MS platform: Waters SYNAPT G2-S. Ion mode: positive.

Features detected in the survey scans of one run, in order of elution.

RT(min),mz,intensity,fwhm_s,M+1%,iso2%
2.20,201.886,1.9e2,15,-,-
2.20,277.918,1.9e2,25,-,-
2.20,260.916,1.8e2,49,-,-
2.20,185.911,1.8e2,7,-,-
2.22,246.902,3.4e2,57,-,-
2.25,212.950,1.9e2,58,-,-
2.26,287.905,2.6e2,27,-,-
2.26,259.909,1.7e2,15,-,-
2.26,276.902,1.7e2,28,-,-
2.28,184.957,1.6e2,16,-,-
2.28,188.938,1.5e2,9,-,-
2.30,270.919,1.9e2,16,-,-
2.30,139.050,1.8e2,16,-,-
2.31,192.940,4.0e2,56,-,-
2.31,309.203,2.7e2,80,-,-
2.31,166.959,2.0e2,22,-,-
2.31,212.935,1.7e2,26,-,-
2.31,146.958,1.6e2,12,-,-
2.31,179.910,1.5e2,68,-,-
2.33,176.984,2.0e2,22,-,-
2.35,191.918,2.1e2,11,-,-
2.35,247.893,2.1e2,52,-,-
2.35,195.912,2.0e2,33,-,-
2.35,156.975,1.9e2,22,-,-
2.35,266.887,1.8e2,6,-,-
2.35,286.893,1.7e2,18,-,-
2.35,277.881,1.6e2,55,-,-
2.35,182.981,1.6e2,13,-,-
2.35,145.991,1.6e2,26,-,-
2.36,262.862,2.9e2,6,-,-
2.36,272.878,2.8e2,40,-,-
2.36,158.977,2.0e2,32,-,-
2.36,154.933,1.8e2,7,-,-
2.36,213.959,1.7e2,22,-,-
2.36,247.895,1.6e2,13,-,-
2.41,198.921,2.4e2,23,-,-
2.41,274.896,1.9e2,33,-,-
2.41,190.986,1.5e2,21,-,-
2.43,213.923,1.8e2,18,-,-
2.43,273.890,1.6e2,9,-,-
